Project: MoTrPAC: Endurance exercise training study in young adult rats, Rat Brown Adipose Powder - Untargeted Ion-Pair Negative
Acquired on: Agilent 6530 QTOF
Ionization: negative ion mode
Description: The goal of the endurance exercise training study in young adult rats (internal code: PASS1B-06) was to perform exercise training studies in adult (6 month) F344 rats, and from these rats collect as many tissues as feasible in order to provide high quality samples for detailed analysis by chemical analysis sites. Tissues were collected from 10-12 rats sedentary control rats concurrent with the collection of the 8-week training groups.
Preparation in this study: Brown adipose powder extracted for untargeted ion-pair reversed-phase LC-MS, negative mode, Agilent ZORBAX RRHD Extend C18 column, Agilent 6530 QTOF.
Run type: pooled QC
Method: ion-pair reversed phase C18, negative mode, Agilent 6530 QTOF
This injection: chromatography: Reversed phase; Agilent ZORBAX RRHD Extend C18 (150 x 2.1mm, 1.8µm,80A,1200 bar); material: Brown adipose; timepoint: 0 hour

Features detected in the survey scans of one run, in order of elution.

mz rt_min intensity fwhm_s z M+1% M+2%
1123.077 1.13 9.4e3 6 - - -
787.047 1.13 7.3e3 5 - - -
862.091 1.13 6.9e3 5 - - -
885.028 1.13 6.4e3 6 - - -
945.090 1.13 6.2e3 6 - - -
601.092 1.13 5.5e3 7 - - -
1065.008 1.13 4.1e3 5 - - -
116.928 1.20 4.2e3 4 - - -
325.126 1.21 1.0e4 4 - - -
284.099 1.21 3.7e3 3 - - -
268.104 1.21 3.5e3 4 - - -
345.143 1.23 4.0e3 5 - - -
286.978 1.23 3.5e3 4 - - -
1125.243 1.25 6.2e3 3 - - -
875.214 1.25 6.0e3 3 - - -
1000.227 1.25 4.7e3 4 - - -
971.207 1.25 4.6e3 4 - - -
521.033 1.25 4.3e3 4 - - -
721.178 1.25 3.3e3 4 - - -
537.005 1.25 2.3e3 4 - - -
1089.150 1.26 1.2e4 4 - - -
741.144 1.26 1.0e4 3 - - -
616.129 1.26 8.8e3 5 - - -
714.107 1.26 8.6e3 4 1 25 -
1187.635 1.26 5.7e3 3 - - -
966.134 1.26 5.2e3 4 - - -
1186.633 1.26 4.7e3 4 - - -
591.089 1.26 2.4e3 4 - - -
299.104 1.28 4.9e3 5 - - -
491.115 1.28 2.9e3 4 - - -
394.104 1.28 2.7e3 7 - - -
873.226 1.28 2.5e3 4 - - -
304.071 1.30 4.8e3 9 - - -
339.063 1.30 4.7e3 7 - - -
622.184 1.30 3.8e3 3 - - -
791.224 1.30 2.7e3 4 - - -
89.026 1.30 2.6e3 7 - - -
643.248 1.31 1.1e4 4 - - -
466.124 1.31 9.7e3 6 1 18 -
768.259 1.31 9.3e3 4 - - -
669.204 1.31 2.7e3 4 - - -
286.061 1.31 2.6e3 4 - - -
366.109 1.33 1.1e4 3 - - -
310.126 1.33 1.1e4 6 1 18 -
255.078 1.33 1.1e4 4 - - -
261.133 1.33 1.0e4 4 - - -
118.052 1.33 8.3e3 8 - - -
174.090 1.33 6.0e3 5 - - -
714.277 1.33 4.9e3 3 - - -
271.005 1.33 4.9e3 5 - - -
291.045 1.33 4.5e3 4 - - -
131.083 1.33 3.6e3 5 - - -
839.293 1.33 3.4e3 3 - - -
334.083 1.33 2.9e3 5 - - -
298.114 1.33 2.6e3 7 - - -
333.179 1.35 8.4e3 4 - - -
327.125 1.35 8.2e3 4 1 24 -
396.121 1.35 5.8e3 4 - - -
166.030 1.35 5.5e3 4 - - -
277.060 1.35 5.1e3 4 - - -
1045.009 1.35 4.5e3 5 - - -
189.089 1.35 3.7e3 4 - - -
472.180 1.35 3.3e3 4 - - -
157.038 1.35 3.2e3 4 - - -
430.149 1.35 2.8e3 4 - - -
283.114 1.36 7.6e3 5 - - -
271.105 1.36 5.9e3 6 - - -
360.155 1.36 2.5e3 6 - - -
114.057 1.38 7.2e3 5 - - -
59.015 1.38 6.8e3 49 - - -
98.008 1.38 6.7e3 4 - - -
313.128 1.38 6.7e3 4 - - -
542.217 1.38 5.9e3 3 - - -
169.008 1.38 3.9e3 4 - - -
341.109 1.38 3.2e3 3 - - -
303.131 1.38 2.6e3 5 - - -
552.168 1.40 6.8e3 4 - - -
307.074 1.40 4.5e3 5 - - -
310.027 1.40 3.0e3 4 - - -
637.214 1.40 3.0e3 5 - - -
417.133 1.40 2.6e3 7 - - -
368.156 1.40 2.2e3 9 - - -
464.097 1.41 1.0e4 4 - - -
168.043 1.41 8.8e3 15 - - -
121.089 1.41 6.4e3 10 - - -
448.093 1.41 3.5e3 6 - - -
103.041 1.41 3.4e3 4 - - -
320.076 1.41 3.3e3 17 - - -
735.232 1.41 3.3e3 4 - - -
447.135 1.41 2.7e3 4 - - -
293.062 1.41 2.6e3 10 - - -
474.141 1.41 2.6e3 4 - - -
299.137 1.43 9.1e3 6 - - -
173.010 1.43 8.9e3 12 - - -
314.028 1.43 6.9e3 15 - - -
406.149 1.43 4.9e3 5 - - -
112.988 1.43 4.6e3 10 - - -
99.009 1.43 4.4e3 11 - - -
647.163 1.43 3.5e3 6 - - -
313.011 1.43 2.7e3 13 - - -
669.144 1.43 2.7e3 13 - - -
211.001 1.43 2.3e3 5 - - -
332.037 1.43 2.2e3 5 - - -
279.073 1.45 8.8e3 11 1 21 -
349.092 1.45 6.2e3 7 - - -
142.999 1.45 4.8e3 11 - - -
355.060 1.45 3.8e3 11 - - -
412.118 1.45 3.5e3 9 - - -
418.136 1.45 3.4e3 7 - - -
611.144 1.45 3.0e3 11 1 30 -
388.175 1.45 2.9e3 6 - - -
346.056 1.45 2.7e3 19 - - -
436.056 1.45 2.6e3 10 - - -
458.045 1.45 2.6e3 10 - - -
351.093 1.45 2.4e3 7 - - -
295.047 1.45 2.4e3 9 - - -
649.080 1.45 2.3e3 14 - - -
281.126 1.45 2.3e3 6 - - -
643.069 1.45 2.2e3 14 - - -
296.135 1.46 5.0e3 9 - - -
226.083 1.46 4.5e3 4 - - -
129.020 1.46 4.4e3 10 - - -
331.119 1.46 3.9e3 9 - - -
343.162 1.46 2.9e3 6 - - -
214.182 1.46 2.9e3 8 - - -
111.009 1.46 2.8e3 7 - - -
274.061 1.48 7.1e3 9 - - -
292.033 1.48 5.3e3 11 - - -
361.077 1.48 3.5e3 10 1 40 -
431.094 1.48 3.3e3 9 - - -
232.012 1.48 2.9e3 12 - - -
442.074 1.48 2.5e3 13 - - -
377.044 1.48 2.4e3 9 1 34 -
198.075 1.50 6.9e3 10 - - -
356.065 1.50 4.1e3 9 - - -
456.040 1.51 2.7e3 11 - - -
239.115 1.53 3.5e3 18 - - -
294.029 1.53 2.3e3 11 - - -
506.144 1.55 2.9e3 14 - - -
627.097 1.56 3.8e3 16 - - -
806.068 1.58 2.4e3 15 - - -
951.181 1.58 2.2e3 13 - - -
768.115 1.60 3.7e3 10 1 22 -
486.078 1.60 3.5e3 16 1 30 -
460.001 1.60 3.3e3 11 - - -
318.986 1.60 2.9e3 18 - - -
810.163 1.60 2.6e3 14 - - -
790.098 1.60 2.5e3 14 - - -
947.086 1.60 2.2e3 6 - - -
281.031 1.61 1.1e4 8 1 9 -
444.032 1.61 8.1e3 8 - - -
378.999 1.61 3.7e3 10 - - -
298.001 1.61 3.4e3 19 - - -
909.135 1.61 2.8e3 7 - - -
422.966 1.61 2.5e3 12 - - -
623.002 1.61 2.4e3 8 - - -
726.070 1.61 2.3e3 6 - - -
222.015 1.63 5.5e3 13 - - -
466.013 1.63 3.4e3 11 - - -
585.049 1.63 3.3e3 7 - - -
255.953 1.63 3.0e3 10 - - -
385.015 1.63 2.7e3 12 - - -
477.971 1.63 2.7e3 13 - - -
786.001 1.63 2.5e3 6 - - -
601.019 1.63 2.5e3 7 - - -
337.956 1.63 2.4e3 18 - - -
748.049 1.63 2.2e3 6 - - -
541.999 1.63 2.2e3 7 - - -
383.098 1.65 4.7e3 6 - - -
287.008 1.65 3.2e3 21 - - -
239.938 1.65 3.2e3 13 - - -
304.017 1.65 2.4e3 12 - - -
395.970 1.66 2.2e3 13 - - -
319.984 1.68 6.4e3 13 - - -
401.987 1.68 3.9e3 10 - - -
326.001 1.71 2.9e3 11 - - -
193.023 1.71 2.4e3 10 - - -
245.031 1.71 2.2e3 6 - - -
243.063 1.73 3.8e3 9 - - -
282.054 1.75 4.6e3 5 - - -
328.108 1.76 6.1e3 9 - - -
469.034 1.76 2.4e3 13 - - -
409.017 1.76 2.2e3 8 - - -
406.009 1.78 5.8e3 10 - - -
311.046 1.78 4.2e3 10 - - -
295.040 1.78 3.7e3 8 - - -
326.003 1.78 3.6e3 11 - - -
556.974 1.78 2.9e3 11 - - -
211.002 1.78 2.9e3 11 - - -
415.032 1.78 2.8e3 9 - - -
476.057 1.78 2.7e3 10 - - -
286.105 1.78 2.6e3 10 - - -
93.046 1.78 2.3e3 11 - - -
265.981 1.78 2.3e3 8 - - -
319.077 1.80 1.2e4 8 - - -
375.135 1.80 1.1e4 8 1 25 -
477.066 1.80 7.5e3 7 1 23 -
395.062 1.80 7.5e3 8 1 23 -
470.039 1.80 7.3e3 11 1 23 -
324.006 1.80 6.1e3 9 - - -
